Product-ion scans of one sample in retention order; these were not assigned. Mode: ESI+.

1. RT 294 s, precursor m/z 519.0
Peak m/z;abundance
52.2;7827
89.9;6377
138.1;6377
173.0;8115
174.1;7681
174.1;6812
176.0;6812
191.0;7393
217.1;7393
239.0;7246
244.9;6377
248.9;8550
249.9;9277
259.9;7534
277.1;6089
282.5;6230
312.5;6665
315.7;7534
351.0;6958
358.9;7534
361.9;7827
367.4;6523
372.2;7246
375.9;10000
379.9;6812
386.5;5942
395.5;7827
395.5;6665
396.0;9565
404.5;7393
404.9;6377
424.9;6377
433.9;8550
454.9;8843
471.3;7393
489.1;8115

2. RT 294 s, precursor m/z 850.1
Peak m/z;abundance
103.5;1628
123.4;1720
151.1;2262
176.0;1538
188.9;1810
228.9;1628
259.0;1583
277.0;1538
319.9;1628
349.0;1991
351.2;1448
360.0;2081
379.1;1946
390.0;1901
398.9;1946
414.9;2081
431.9;1448
451.9;1583
496.3;1628
509.9;1583
564.0;2354
579.4;1448
599.0;2172
676.0;3621
678.0;1538
691.2;1765
696.2;1583
769.9;1675
781.3;1493
790.7;2715
792.4;1720
808.0;10000
808.1;3574
808.5;1628
809.0;2986
809.0;2444

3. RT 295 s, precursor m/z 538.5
Peak m/z;abundance
140.0;4517
146.6;4839
147.5;5161
151.0;6235
151.1;5054
209.0;6558
285.9;5806
310.1;4302
312.5;5806
320.6;5913
321.5;4302
329.5;5376
339.5;6343
342.9;4409
368.5;6021
370.8;6021
371.1;4302
374.9;4946
380.3;5913
386.5;7202
386.5;4194
392.9;4517
393.9;4194
395.5;7417
397.9;4409
399.1;4409
424.5;4302
425.3;4409
434.0;4194
442.5;5376
451.5;6772
456.8;5376
463.0;5054
523.2;4194
536.3;4409
536.8;10000

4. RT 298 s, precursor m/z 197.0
Peak m/z;abundance
76.2;1564
82.8;1754
86.6;2749
87.2;1801
88.3;2037
91.8;2228
108.4;806
111.0;2512
111.8;2417
118.0;1848
120.3;1470
121.0;2037
122.9;1707
132.3;1943
133.0;2607
134.9;1991
139.0;9575
140.0;1042
141.0;1042
149.0;1991
154.0;474
155.0;2465
156.9;1422
157.0;10000
159.0;4407
175.0;4265
176.0;995
177.0;2369
186.0;569

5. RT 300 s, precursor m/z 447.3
Peak m/z;abundance
73.1;2512
96.2;1598
116.0;1278
118.1;1873
216.9;1781
221.1;1781
235.1;1873
240.9;2421
243.1;2421
260.3;1873
267.1;1689
277.1;2009
287.1;1416
298.0;1096
301.1;1735
302.0;2329
302.8;1416
312.8;1918
323.1;1918
333.0;1689
336.9;1370
347.0;1005
350.2;1096
353.1;2146
353.8;1644
354.9;2101
362.9;1553
378.8;1278
386.9;1141
411.8;1963
414.9;1553
415.9;1005
419.2;1187
431.3;1461
445.5;1141
447.3;10000

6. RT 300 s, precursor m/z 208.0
Peak m/z;abundance
72.0;532
97.1;3831
99.5;4148
101.0;1383
102.2;3086
107.0;5532
121.0;10000
121.0;3403
139.0;5317
140.6;3936
143.5;5000
157.1;4788
159.0;6172
160.9;3191
168.0;5425
169.5;1170
169.9;2766
175.0;5317
175.1;4893
175.7;2766
177.0;2340
184.0;5850
194.9;3831

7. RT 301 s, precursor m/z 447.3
Peak m/z;abundance
57.7;906
143.2;410
154.9;803
168.1;547
229.1;564
234.1;1077
237.1;923
255.0;684
259.4;513
276.9;632
282.9;820
291.0;667
292.9;530
300.9;735
308.9;649
317.1;615
317.2;479
320.9;547
323.2;701
327.9;615
333.5;1077
343.6;547
343.8;530
346.9;872
355.1;649
359.0;667
370.8;479
372.9;957
396.8;530
428.8;684
435.9;649
445.2;581
447.3;10000
447.4;1111
447.4;820
447.4;1077

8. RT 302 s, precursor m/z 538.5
Peak m/z;abundance
45.1;4565
140.1;4758
147.7;5439
155.1;4368
187.0;5825
204.0;4856
209.3;3982
217.1;6411
228.7;4758
250.0;4175
268.9;5049
299.9;5825
314.6;5728
321.9;3884
322.1;4565
330.5;4758
335.2;5728
339.5;4856
340.0;4272
343.5;5439
348.5;10000
384.4;5825
386.5;5537
387.5;4272
389.1;3982
395.5;5825
400.7;5728
424.5;4661
436.4;4565
442.5;4272
443.0;6602
452.0;4368
453.9;3982
480.9;4758
535.3;3982
536.8;4758

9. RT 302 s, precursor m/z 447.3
Peak m/z;abundance
51.0;632
89.1;632
114.2;651
124.2;690
144.8;555
158.5;1149
177.9;632
203.1;690
216.1;862
224.1;613
227.1;939
227.1;1111
247.1;709
268.8;804
284.9;728
292.4;1053
294.3;824
303.9;843
325.1;1073
328.4;1207
333.2;977
334.9;766
337.1;651
339.6;728
340.9;575
361.3;690
363.3;632
370.7;709
375.9;690
389.2;1016
406.1;824
417.2;594
421.1;671
431.2;690
445.3;690
447.3;10000

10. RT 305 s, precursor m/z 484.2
Peak m/z;abundance
90.8;1433
99.0;1375
100.0;1754
100.9;1404
119.2;1666
125.0;1228
128.0;1433
132.1;1433
141.0;1578
141.1;1578
141.7;1199
143.0;1316
153.1;1316
154.1;1521
177.1;1228
180.5;1228
185.1;3831
196.1;1257
207.1;1375
225.1;1287
241.1;10000
243.1;2573
255.2;6172
255.2;1287
258.8;1725
300.6;1725
353.1;1257
381.2;2954
383.2;1287
396.8;1316
397.2;1287
422.3;1287
425.2;1696
428.9;1608
440.3;4736
482.3;1754

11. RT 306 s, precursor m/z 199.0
Peak m/z;abundance
46.9;2712
80.2;1595
93.9;1862
96.6;1595
99.0;2181
103.8;2128
121.0;4255
121.0;2340
121.5;2128
122.9;8032
124.5;2446
126.9;1968
129.0;2712
138.8;2500
139.0;10000
140.0;3086
140.1;2074
141.0;3298
141.1;1649
146.9;1968
150.9;2128
152.9;2659
157.0;6382
158.0;3032
159.0;1649
159.0;2446
173.1;2340
175.0;2234
176.0;3936
177.0;3457
179.1;1702
180.0;2500
193.0;2554
194.0;2288
195.0;2925
195.0;2500

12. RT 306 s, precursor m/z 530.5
Peak m/z;abundance
101.8;5195
108.7;5713
128.1;6753
128.7;7012
132.7;5713
133.1;5972
151.1;9741
166.1;6104
170.9;10000
173.1;5322
173.1;6494
176.0;5845
187.6;7793
203.1;5322
205.1;6235
218.1;7012
226.9;6235
235.1;4675
261.0;4546
261.1;5063
265.1;4285
283.8;5063
290.2;5063
311.1;4934
339.5;4546
348.1;6104
364.7;4675
366.9;5845
378.6;4285
392.8;5845
395.5;4934
421.8;6235
428.9;6621
457.3;4546
476.8;4675
485.8;6235

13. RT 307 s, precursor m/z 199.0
Peak m/z;abundance
84.6;1617
106.0;2021
107.0;1875
115.0;1250
117.0;1875
120.9;1360
121.0;1360
122.9;1691
129.6;2021
130.9;1581
134.9;1287
138.9;3235
139.0;2133
139.0;1471
139.9;1396
140.3;2059
141.0;3125
144.0;1875
148.3;956
155.0;919
157.0;3713
158.0;845
159.0;2832
169.0;1985
170.1;1654
171.7;883
175.0;10000
175.6;883
176.0;3345
177.0;1471
177.9;1140
179.0;1985
180.9;1213
195.0;992
197.1;1948
198.9;1729

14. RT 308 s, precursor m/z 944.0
Peak m/z;abundance
196.9;5254
232.4;505
364.4;3635
433.9;3535
479.3;3030
484.7;4849
498.5;3435
534.3;5654
558.0;2222
617.0;4343
700.7;2727
720.7;1919
722.7;2627
748.7;3435
750.7;3838
770.7;4343
779.0;2627
780.8;2222
781.8;1718
791.6;1414
835.6;3232
875.8;4849
880.8;4949
904.0;2524
922.0;1414
941.5;2524
943.7;1919
944.0;10000
944.0;9595
944.1;3030
944.2;1313

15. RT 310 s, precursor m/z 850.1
Peak m/z;abundance
102.1;1870
122.1;2174
133.1;2217
150.0;1565
168.0;2261
176.0;1870
217.6;1913
317.9;1913
319.9;1609
339.9;2522
341.7;1609
359.9;2000
360.9;1565
369.9;1609
372.6;1565
376.0;1740
421.2;2087
511.1;1696
515.8;1565
524.0;1652
525.0;1782
544.0;1957
548.4;2174
552.0;1740
564.0;1740
617.7;1392
645.9;1434
656.0;1782
672.2;1565
685.4;1392
730.9;1957
734.9;1957
737.1;2391
808.0;10000
808.1;1434
809.0;3391

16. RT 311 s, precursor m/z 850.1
Peak m/z;abundance
133.1;2139
176.0;2085
230.9;2620
248.9;1979
282.6;1925
319.9;2460
331.9;2406
339.9;2032
403.2;2085
407.2;2192
411.9;2460
432.9;3635
442.6;2460
445.5;2727
539.1;1925
564.0;4224
582.8;1979
594.0;1925
643.1;1979
653.2;2673
656.0;2834
676.0;3584
676.0;2512
677.0;4331
689.8;1979
697.6;2512
702.7;2354
709.9;2032
804.0;1979
808.0;10000
808.1;3584
808.1;2139
809.0;4170
816.1;3049
830.1;2566
850.2;2246

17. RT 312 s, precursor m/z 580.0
Peak m/z;abundance
102.6;3005
122.7;3279
133.1;5137
145.1;3333
146.1;3169
146.4;2952
147.1;4917
152.1;3115
153.1;3333
158.4;3389
175.1;3059
205.8;3169
208.1;3606
217.1;3606
231.1;3225
246.2;3169
261.1;3279
261.1;2842
265.1;3389
271.6;2952
341.2;3333
359.2;3059
398.2;3115
419.9;2788
420.2;2788
448.9;3770
499.8;2842
536.3;2896
546.0;2842
559.2;2842
561.4;3879
567.7;2788
577.8;3059
578.0;7539
580.0;10000
580.4;5737

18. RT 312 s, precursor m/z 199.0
Peak m/z;abundance
47.4;1455
58.7;1865
63.9;1754
81.7;2351
85.6;2164
111.0;1642
116.9;1455
120.9;1418
121.0;1791
122.0;1455
122.4;2277
122.9;2837
124.0;1680
127.9;1418
128.1;1418
131.2;2090
133.1;1791
134.9;1829
138.1;1567
139.0;2761
139.0;1865
139.0;2239
140.0;1791
141.0;1865
157.0;3621
157.0;1903
158.0;1455
159.0;3135
160.0;1716
160.9;1865
163.1;1940
175.0;10000
176.9;1530
177.0;1642
193.0;1567
196.9;1493

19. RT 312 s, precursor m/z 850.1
Peak m/z;abundance
124.1;1836
159.1;2029
194.0;1740
228.6;1884
232.0;2610
270.0;1836
348.0;2174
351.0;2222
359.9;1643
370.9;1691
408.3;1836
432.0;1932
453.0;2125
460.8;1691
482.0;2222
500.7;1691
517.3;1787
521.6;2271
524.0;2174
544.0;1740
547.8;1740
562.0;1932
564.0;2656
604.7;1787
636.0;1740
639.3;1836
655.9;2512
669.7;2898
676.0;1836
683.2;3479
689.1;2367
690.3;1691
723.9;2029
741.7;2271
808.0;10000
809.0;5410

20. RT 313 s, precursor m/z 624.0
Peak m/z;abundance
103.1;2969
119.1;3096
124.1;3032
129.6;3484
133.1;6387
146.1;3743
149.1;3806
151.1;3096
160.4;4324
174.1;4580
174.1;3936
180.6;3547
182.1;3420
191.1;4387
193.1;3420
195.1;3613
209.6;3096
217.1;3162
219.1;3162
239.1;3162
247.1;2969
311.2;3291
352.2;3354
381.2;3354
390.3;2969
406.4;3547
417.7;4128
422.1;2969
476.8;3225
549.4;4194
553.3;3032
575.3;3547
580.3;3354
621.6;4580
624.0;6323
624.4;10000

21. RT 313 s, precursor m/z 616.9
Peak m/z;abundance
102.0;4243
102.1;4949
124.1;5654
124.6;5557
131.1;5254
132.1;4141
138.5;4141
139.1;5654
146.1;5049
151.1;4749
153.1;4949
174.1;5352
187.6;4443
195.1;4546
201.0;4443
210.1;6768
217.1;4243
226.1;6768
230.5;4443
241.2;5859
322.1;6265
364.2;4949
396.2;5049
419.5;4546
426.2;4949
437.2;4949
453.2;4141
465.3;4646
465.9;5049
506.6;5757
507.3;4443
550.8;7173
559.3;4849
616.7;4443
616.9;10000
617.1;4749

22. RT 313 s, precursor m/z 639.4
Peak m/z;abundance
101.1;3401
129.6;3401
133.1;2925
146.1;3333
151.1;3538
158.1;3538
173.1;3333
176.1;3674
176.9;3264
179.8;3945
181.1;3743
191.1;3401
221.1;3264
249.1;5103
266.1;3198
334.9;2925
343.2;3743
389.2;3469
395.5;3264
399.2;3538
449.4;3130
459.8;3606
472.6;3743
478.3;3538
495.5;4082
522.8;4014
572.3;3743
588.3;2993
595.4;3877
624.9;3264
637.9;4285
639.0;10000
639.1;3877
639.4;10000
639.4;8027
639.7;3606

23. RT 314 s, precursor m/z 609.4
Peak m/z;abundance
64.2;2418
102.1;4929
111.1;2512
124.1;2930
131.1;2651
142.1;2744
144.4;2791
150.4;2698
151.1;2418
158.1;2698
167.1;2559
168.8;2559
173.1;2372
177.1;4045
194.1;2930
197.1;2559
209.1;2605
217.6;2559
224.1;2791
266.1;2605
271.2;2418
383.2;2512
393.2;2465
443.9;2512
469.8;2418
470.8;2465
488.0;3350
513.3;2651
519.8;2418
531.3;2465
598.1;2559
606.3;2559
607.1;3115
607.4;4141
609.4;10000
609.6;3257

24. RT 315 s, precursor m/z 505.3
Peak m/z;abundance
109.7;1754
121.1;1692
124.1;1447
131.7;1631
145.0;1508
158.1;1538
166.1;1631
177.0;1600
180.1;1508
188.1;2092
190.1;1538
195.1;1631
216.6;1570
241.1;1447
247.1;1570
247.6;1415
248.1;1600
252.8;2123
265.1;1969
265.9;1538
266.1;1661
266.9;1600
268.1;1631
334.2;1447
342.9;1415
345.7;1477
350.9;1661
353.8;1570
367.2;1447
433.3;1447
434.7;2062
461.3;1661
471.8;1570
479.3;1447
505.3;1538
505.3;10000

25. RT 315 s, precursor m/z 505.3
Peak m/z;abundance
109.6;1466
115.0;1378
118.3;1289
124.6;1178
136.4;1311
138.0;2000
138.1;1222
142.6;1311
148.1;1245
151.7;1222
155.1;1333
159.0;1311
169.7;1333
195.1;1222
199.1;1422
202.1;1155
205.8;1178
207.0;2023
217.1;1200
233.1;1333
233.1;1111
239.1;1111
242.1;1489
246.1;1289
266.6;1111
295.4;1089
298.7;1333
320.2;1155
335.7;1333
342.7;1155
384.2;1267
416.8;1289
469.3;1267
500.3;1578
505.0;1178
505.3;10000

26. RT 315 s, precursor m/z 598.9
Peak m/z;abundance
52.4;4106
87.1;3975
101.1;3643
102.1;3708
103.1;3511
131.1;3708
131.7;3577
133.1;5693
134.0;3445
146.1;3511
168.1;3445
180.1;3708
183.1;3708
195.1;3774
199.1;5830
215.6;3708
219.1;3643
233.1;3906
247.1;5693
248.6;3577
275.1;4106
287.1;3975
291.1;3840
427.2;3511
432.3;3840
438.2;3975
451.9;3708
454.3;3840
506.0;3840
511.3;3511
530.6;3445
596.8;4172
597.1;3511
598.6;7417
598.7;3840
598.8;10000

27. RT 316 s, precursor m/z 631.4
Peak m/z;abundance
101.1;3601
102.1;4468
111.6;3733
124.1;5532
129.1;3601
131.6;3867
131.7;4067
133.1;3467
141.1;4734
143.1;4734
151.6;4067
154.1;4067
155.1;3999
168.4;3533
173.1;3799
173.1;3533
173.1;7798
175.1;4133
186.1;4399
195.1;6934
207.1;3999
226.1;3867
247.1;5000
268.9;4199
361.2;3667
443.2;3799
460.1;4268
499.3;3533
538.9;3999
566.3;4199
570.3;4666
607.1;4333
615.7;3999
624.7;3533
631.4;6001
631.6;10000

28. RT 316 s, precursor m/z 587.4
Peak m/z;abundance
89.1;3035
102.1;3147
124.1;3147
127.0;2866
131.1;2979
133.1;3315
146.1;3147
147.9;2922
153.6;2866
157.1;3315
158.1;6572
160.1;3035
166.1;3821
168.4;3203
177.1;10000
188.1;3203
242.9;3203
246.1;3372
246.6;3035
265.1;2979
283.1;3315
291.1;3203
305.0;2979
318.5;3091
463.3;3091
472.3;3372
486.8;3540
510.3;3203
566.0;3708
581.1;4102
584.7;3540
585.0;3540
585.3;7529
585.8;3989
587.3;5786
587.6;3821

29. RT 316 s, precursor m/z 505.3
Peak m/z;abundance
78.9;894
124.1;1024
127.0;912
159.0;1006
161.4;912
174.4;1080
187.1;1080
188.1;1155
189.0;2998
194.8;1229
195.1;875
198.1;950
207.1;950
225.1;875
232.1;1155
234.1;950
240.4;1024
247.1;894
249.1;912
251.1;969
255.1;1099
277.1;1155
289.1;1043
306.9;969
327.4;1061
332.8;987
347.9;987
378.5;1155
386.2;1155
432.2;950
443.5;1266
449.2;950
462.6;987
472.8;894
484.6;1155
505.3;10000

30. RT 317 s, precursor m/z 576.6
Peak m/z;abundance
78.0;6138
122.4;6235
133.1;9009
135.7;5249
145.0;5146
147.1;10000
152.1;5742
157.1;6040
166.6;6040
176.3;4951
182.1;5547
184.4;6138
212.8;6831
217.5;5347
224.1;4951
235.2;5146
260.1;5049
277.1;8218
279.5;7329
301.6;5347
305.2;4951
339.1;5049
407.2;6235
417.2;5942
442.2;6040
469.8;5146
491.8;5249
503.8;5444
517.3;6138
536.7;6040
555.7;6436
562.8;5645
572.6;6436
576.3;6338
576.7;5347
576.8;5547

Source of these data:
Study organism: Actinomyces
Mass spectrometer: maXis
Project: ICBG Stuffs Upload
